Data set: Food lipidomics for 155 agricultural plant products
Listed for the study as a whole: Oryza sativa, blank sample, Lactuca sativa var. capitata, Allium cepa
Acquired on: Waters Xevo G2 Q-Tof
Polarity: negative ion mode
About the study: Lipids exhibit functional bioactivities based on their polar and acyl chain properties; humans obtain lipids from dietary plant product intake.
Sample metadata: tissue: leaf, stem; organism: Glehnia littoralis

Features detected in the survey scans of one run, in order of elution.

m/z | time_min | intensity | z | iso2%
187.860 | 0.05 | 4.0e2 | - | -
179.844 | 0.05 | 2.2e2 | - | -
134.037 | 0.06 | 3.2e2 | - | -
210.947 | 0.07 | 4.7e2 | - | -
141.862 | 0.07 | 2.5e2 | - | -
100.933 | 0.08 | 3.9e2 | - | -
107.026 | 0.08 | 3.9e2 | - | -
142.879 | 0.08 | 3.1e2 | - | -
102.949 | 0.08 | 2.4e2 | - | -
127.869 | 0.08 | 5.6e2 | - | -
142.884 | 0.08 | 2.5e2 | - | -
223.838 | 0.09 | 6.8e2 | - | -
132.870 | 0.09 | 5.2e2 | - | -
252.997 | 0.09 | 4.2e2 | - | -
341.049 | 0.09 | 3.2e2 | - | -
199.802 | 0.09 | 4.2e2 | - | -
303.943 | 0.09 | 4.1e2 | - | -
199.806 | 0.09 | 5.1e2 | - | -
144.882 | 0.09 | 3.7e2 | - | -
220.849 | 0.09 | 2.3e2 | - | -
121.037 | 0.09 | 2.2e2 | - | -
320.714 | 0.10 | 4.1e2 | - | -
214.882 | 0.10 | 3.4e2 | - | -
263.888 | 0.10 | 2.7e2 | - | -
125.873 | 0.10 | 4.5e2 | - | -
322.713 | 0.10 | 4.1e2 | - | -
100.930 | 0.10 | 3.9e2 | - | -
134.033 | 0.10 | 1.8e2 | - | -
263.892 | 0.11 | 4.4e2 | - | -
341.909 | 0.11 | 4.4e2 | - | -
164.833 | 0.11 | 2.2e2 | - | -
255.820 | 0.11 | 8.7e2 | - | -
143.863 | 0.11 | 3.6e2 | - | -
162.836 | 0.12 | 5.1e2 | - | -
320.721 | 0.12 | 3.8e2 | - | -
210.954 | 0.12 | 5.0e2 | - | -
141.868 | 0.12 | 3.3e2 | - | -
100.935 | 0.13 | 6.1e2 | - | -
206.971 | 0.13 | 3.2e2 | - | -
341.044 | 0.13 | 3.2e2 | - | -
142.882 | 0.14 | 4.6e2 | - | -
125.873 | 0.14 | 5.6e2 | - | -
253.001 | 0.14 | 2.1e2 | - | -
257.819 | 0.15 | 5.6e2 | - | -
121.039 | 0.15 | 2.9e2 | - | -
341.053 | 0.16 | 2.2e2 | - | -
160.842 | 0.16 | 5.3e2 | - | -
263.893 | 0.16 | 3.8e2 | - | -
145.929 | 0.16 | 3.6e2 | - | -
187.862 | 0.16 | 3.5e2 | - | -
299.007 | 0.16 | 1.8e2 | - | -
168.890 | 0.17 | 2.3e2 | - | -
180.841 | 0.17 | 8.0e2 | - | -
206.973 | 0.17 | 5.3e2 | - | -
297.870 | 0.17 | 2.4e2 | - | -
189.857 | 0.17 | 2.2e2 | - | -
132.868 | 0.17 | 2.7e2 | - | -
144.880 | 0.18 | 2.9e2 | - | -
299.863 | 0.18 | 2.3e2 | - | -
164.835 | 0.18 | 1.8e2 | - | -
127.872 | 0.18 | 3.4e2 | - | -
199.807 | 0.19 | 3.3e2 | - | -
257.826 | 0.19 | 3.9e2 | - | -
134.028 | 0.19 | 3.6e2 | - | -
100.934 | 0.20 | 4.2e2 | - | -
136.052 | 0.20 | 3.3e2 | - | -
341.052 | 0.20 | 3.0e2 | - | -
207.832 | 0.20 | 2.5e2 | - | -
189.857 | 0.21 | 4.4e2 | - | -
162.839 | 0.22 | 5.7e2 | - | -
404.102 | 0.22 | 8.2e2 | - | -
148.050 | 0.23 | 1.8e2 | - | -
503.165 | 0.25 | 8.4e2 | - | -
137.026 | 0.34 | 6.1e2 | - | -
182.835 | 0.34 | 2.8e2 | - | -
708.049 | 0.36 | 3.3e2 | - | -
178.979 | 0.40 | 6.2e2 | - | -
322.710 | 0.40 | 3.1e2 | - | -
106.040 | 0.40 | 2.9e2 | - | -
180.899 | 0.41 | 6.7e2 | - | -
724.179 | 0.41 | 4.6e2 | - | -
132.869 | 0.41 | 8.4e2 | - | -
146.939 | 0.41 | 7.4e2 | - | -
206.974 | 0.42 | 7.7e2 | - | -
162.982 | 0.42 | 2.4e2 | - | -
230.089 | 0.43 | 6.2e2 | - | -
107.024 | 0.43 | 5.4e2 | - | -
136.863 | 0.43 | 3.8e2 | - | -
313.970 | 0.43 | 2.0e2 | - | -
723.182 | 0.44 | 7.0e2 | - | -
341.045 | 0.44 | 4.3e2 | - | -
134.986 | 0.44 | 2.2e2 | - | -
137.010 | 0.44 | 5.1e2 | - | -
141.872 | 0.44 | 2.0e2 | - | -
299.005 | 0.44 | 4.8e2 | - | -
142.881 | 0.44 | 3.4e2 | - | -
187.861 | 0.44 | 2.8e2 | - | -
141.868 | 0.44 | 2.2e2 | - | -
295.049 | 0.44 | 2.2e2 | - | -
610.161 | 0.45 | 6.8e2 | 1 | -
